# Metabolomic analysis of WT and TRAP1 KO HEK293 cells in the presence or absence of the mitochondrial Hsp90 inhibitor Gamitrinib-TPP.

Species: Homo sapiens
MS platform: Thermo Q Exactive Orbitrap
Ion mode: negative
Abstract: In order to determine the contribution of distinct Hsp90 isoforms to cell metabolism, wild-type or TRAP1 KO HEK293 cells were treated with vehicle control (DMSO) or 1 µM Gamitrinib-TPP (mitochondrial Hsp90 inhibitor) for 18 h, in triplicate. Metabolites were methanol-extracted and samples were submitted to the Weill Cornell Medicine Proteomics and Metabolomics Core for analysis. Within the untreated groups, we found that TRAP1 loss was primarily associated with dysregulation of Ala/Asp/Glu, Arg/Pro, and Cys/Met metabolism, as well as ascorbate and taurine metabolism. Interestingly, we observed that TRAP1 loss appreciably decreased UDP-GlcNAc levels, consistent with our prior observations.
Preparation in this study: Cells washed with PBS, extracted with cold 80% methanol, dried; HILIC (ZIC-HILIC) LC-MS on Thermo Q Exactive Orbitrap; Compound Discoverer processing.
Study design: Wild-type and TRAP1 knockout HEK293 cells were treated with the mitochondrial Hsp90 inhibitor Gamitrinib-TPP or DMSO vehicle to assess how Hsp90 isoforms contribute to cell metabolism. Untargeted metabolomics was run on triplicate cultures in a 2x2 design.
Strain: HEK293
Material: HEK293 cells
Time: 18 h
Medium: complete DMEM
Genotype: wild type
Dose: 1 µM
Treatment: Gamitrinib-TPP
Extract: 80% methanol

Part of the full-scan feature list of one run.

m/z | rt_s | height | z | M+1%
232.925 | 8 | 2.0e5 | - | -
127.999 | 13 | 3.9e4 | - | -
127.999 | 18 | 3.4e4 | - | -
127.999 | 24 | 3.3e4 | - | -
147.031 | 26 | 3.1e4 | - | -
155.010 | 26 | 3.0e4 | - | -
141.012 | 29 | 2.8e4 | - | -
124.004 | 30 | 1.1e5 | - | -
149.061 | 34 | 2.8e4 | - | -
155.010 | 40 | 3.3e4 | - | -
149.047 | 49 | 4.3e4 | - | -
147.031 | 49 | 3.8e4 | - | -
104.026 | 50 | 2.7e4 | - | -
155.010 | 54 | 3.6e4 | - | -
149.061 | 62 | 3.2e4 | - | -
232.925 | 77 | 1.4e5 | - | -
141.011 | 77 | 4.1e4 | - | -
124.052 | 78 | 9.3e4 | - | -
135.043 | 78 | 7.6e4 | - | -
155.010 | 78 | 3.0e4 | - | -
91.030 | 80 | 8.6e4 | - | -
232.925 | 87 | 1.3e5 | - | -
162.042 | 91 | 2.8e4 | - | -
155.010 | 92 | 2.8e4 | - | -
141.011 | 96 | 4.1e4 | - | -
149.060 | 99 | 2.7e4 | - | -
141.022 | 103 | 3.8e4 | - | -
146.036 | 107 | 4.1e4 | - | -
155.010 | 107 | 3.3e4 | - | -
160.936 | 117 | 5.8e4 | - | -
627.526 | 120 | 2.9e4 | - | -
403.307 | 121 | 3.7e5 | 1 | 22
250.145 | 121 | 6.9e4 | - | -
309.174 | 121 | 6.6e4 | - | -
279.164 | 121 | 5.7e4 | - | -
273.128 | 121 | 5.1e4 | - | -
141.012 | 121 | 4.9e4 | - | -
491.359 | 121 | 4.2e4 | - | -
445.354 | 121 | 4.1e4 | - | -
353.201 | 121 | 3.4e4 | - | -
104.333 | 121 | 3.1e4 | - | -
842.608 | 121 | 2.7e4 | - | -
149.061 | 121 | 2.7e4 | - | -
365.247 | 122 | 2.3e5 | 1 | 21
375.275 | 122 | 1.6e5 | 1 | 18
400.307 | 122 | 7.9e4 | 1 | 30
655.558 | 122 | 6.3e4 | 1 | 44
372.275 | 122 | 3.3e4 | - | -
124.015 | 122 | 3.1e4 | - | -
137.010 | 122 | 3.1e4 | - | -
367.213 | 122 | 2.9e4 | - | -
340.203 | 122 | 2.7e4 | - | -
788.558 | 122 | 2.7e4 | - | -
463.328 | 122 | 2.7e4 | - | -
449.174 | 123 | 1.0e5 | 1 | 39
818.606 | 123 | 7.8e4 | 1 | 52
816.590 | 123 | 6.8e4 | 1 | 48
417.351 | 123 | 5.6e4 | - | -
152.010 | 123 | 4.0e4 | - | -
166.026 | 123 | 3.2e4 | - | -
160.027 | 123 | 3.0e4 | - | -
223.029 | 123 | 3.0e4 | - | -
130.041 | 123 | 2.7e4 | - | -
235.134 | 125 | 2.6e5 | 1 | 16
790.575 | 125 | 8.3e4 | 1 | 44
445.200 | 125 | 6.5e4 | - | -
327.233 | 125 | 5.7e4 | - | -
544.267 | 125 | 5.0e4 | - | -
844.626 | 125 | 4.6e4 | - | -
459.203 | 125 | 4.2e4 | - | -
321.174 | 125 | 3.9e4 | - | -
313.079 | 125 | 3.4e4 | - | -
421.156 | 125 | 3.2e4 | - | -
885.568 | 125 | 3.2e4 | - | -
311.296 | 125 | 2.7e4 | - | -
279.233 | 126 | 1.3e5 | 1 | 23
239.060 | 126 | 1.1e5 | - | -
365.267 | 126 | 3.0e4 | - | -
413.197 | 126 | 2.8e4 | - | -
144.041 | 127 | 7.2e4 | - | -
269.249 | 127 | 6.3e4 | - | -
267.233 | 127 | 5.8e4 | - | -
379.252 | 127 | 3.3e4 | - | -
303.233 | 128 | 8.2e4 | - | -
91.030 | 128 | 7.9e4 | - | -
351.221 | 128 | 5.3e4 | - | -
211.134 | 128 | 4.0e4 | - | -
353.049 | 130 | 6.9e4 | - | -
249.186 | 130 | 3.8e4 | - | -
337.236 | 130 | 3.3e4 | - | -
253.217 | 131 | 3.2e5 | 1 | 18
241.217 | 131 | 1.3e5 | 1 | 17
297.244 | 132 | 1.2e5 | - | -
239.129 | 132 | 5.2e4 | - | -
239.202 | 132 | 4.6e4 | - | -
251.202 | 132 | 2.8e4 | - | -
269.212 | 133 | 1.2e5 | 1 | 21
299.259 | 133 | 5.7e4 | - | -
235.170 | 133 | 2.9e4 | - | -
277.181 | 135 | 9.1e4 | - | -
225.186 | 135 | 8.4e4 | - | -
225.062 | 135 | 3.7e4 | - | -
299.202 | 135 | 2.7e4 | - | -
213.186 | 136 | 1.2e5 | - | -
165.041 | 136 | 7.2e4 | - | -
173.025 | 136 | 4.1e4 | - | -
277.166 | 137 | 5.9e4 | - | -
828.414 | 139 | 1.1e5 | 1 | 56
293.176 | 139 | 1.1e5 | - | -
888.455 | 139 | 5.3e4 | 1 | 55
258.153 | 140 | 6.2e4 | - | -
197.155 | 140 | 2.7e4 | - | -
229.145 | 141 | 1.4e5 | 1 | 14
271.228 | 141 | 8.4e4 | - | -
193.091 | 141 | 5.7e4 | - | -
195.139 | 141 | 4.1e4 | - | -
155.010 | 141 | 3.4e4 | - | -
185.155 | 142 | 1.5e5 | 1 | 16
244.138 | 142 | 8.9e4 | - | -
232.925 | 144 | 1.1e5 | - | -
199.077 | 144 | 5.7e4 | - | -
147.031 | 145 | 5.1e4 | - | -
91.030 | 146 | 1.0e5 | - | -
149.061 | 146 | 3.2e4 | - | -
367.065 | 148 | 1.2e5 | 1 | 22
255.010 | 148 | 3.4e4 | - | -
162.983 | 149 | 2.7e4 | - | -
141.012 | 150 | 4.7e4 | - | -
169.123 | 151 | 3.6e4 | - | -
126.996 | 151 | 2.9e4 | - | -
135.045 | 154 | 1.1e5 | - | -
144.046 | 157 | 3.5e4 | - | -
149.061 | 161 | 2.9e4 | - | -
270.117 | 162 | 6.9e4 | 1 | 25
155.108 | 162 | 5.2e4 | - | -
201.113 | 165 | 4.5e4 | - | -
277.018 | 165 | 2.9e4 | - | -
187.007 | 166 | 3.6e5 | 1 | 10
357.156 | 166 | 5.4e4 | - | -
297.135 | 166 | 5.3e4 | - | -
329.191 | 167 | 3.4e4 | - | -
546.282 | 167 | 3.1e4 | - | -
144.111 | 169 | 1.5e5 | - | -
202.091 | 169 | 4.9e4 | - | -
498.290 | 170 | 6.8e4 | 1 | 33
141.023 | 171 | 4.3e4 | - | -
155.010 | 174 | 2.8e4 | - | -
221.118 | 175 | 6.5e4 | - | -
239.033 | 177 | 1.2e5 | - | -
351.034 | 178 | 5.9e4 | - | -
281.060 | 179 | 2.9e4 | - | -
187.098 | 181 | 3.2e4 | - | -
277.156 | 182 | 2.7e4 | - | -
129.092 | 183 | 3.4e5 | 1 | 8
242.176 | 185 | 2.2e5 | - | -
134.036 | 185 | 1.7e5 | - | -
136.015 | 185 | 1.7e5 | - | -
235.120 | 185 | 1.1e5 | - | -
188.039 | 185 | 7.3e4 | - | -
120.032 | 185 | 6.5e4 | - | -
301.108 | 185 | 5.8e4 | - | -
265.131 | 185 | 5.0e4 | - | -
247.120 | 185 | 3.9e4 | - | -
130.041 | 185 | 3.7e4 | - | -
120.057 | 185 | 3.1e4 | - | -
241.073 | 186 | 2.3e5 | 1 | 11
120.020 | 186 | 1.4e5 | - | -
185.028 | 186 | 8.0e4 | - | -
188.075 | 186 | 5.8e4 | - | -
183.103 | 186 | 4.7e4 | - | -
141.023 | 186 | 4.6e4 | - | -
243.172 | 186 | 4.4e4 | - | -
116.026 | 187 | 1.5e5 | - | -
91.030 | 187 | 9.8e4 | - | -
150.031 | 187 | 7.1e4 | - | -
108.020 | 187 | 5.9e4 | - | -
183.066 | 187 | 4.9e4 | - | -
173.118 | 187 | 4.0e4 | - | -
122.036 | 187 | 3.9e4 | - | -
79.030 | 187 | 3.8e4 | - | -
144.020 | 187 | 3.3e4 | - | -
104.026 | 187 | 2.9e4 | - | -
109.004 | 187 | 2.9e4 | - | -
132.020 | 187 | 2.6e4 | - | -
213.964 | 189 | 1.3e5 | - | -
448.307 | 189 | 6.3e4 | - | -
93.009 | 189 | 6.3e4 | - | -
188.939 | 189 | 3.1e4 | - | -
219.010 | 189 | 2.7e4 | - | -
194.989 | 190 | 3.6e5 | - | -
197.963 | 190 | 3.6e5 | - | -
172.991 | 190 | 2.8e5 | - | -
248.961 | 190 | 2.2e5 | - | -
226.979 | 190 | 2.2e5 | - | -
174.986 | 190 | 1.5e5 | - | -
170.944 | 190 | 8.9e4 | - | -
252.981 | 190 | 5.6e4 | - | -
169.048 | 190 | 5.0e4 | - | -
180.973 | 190 | 3.7e4 | - | -
101.002 | 190 | 3.5e4 | - | -
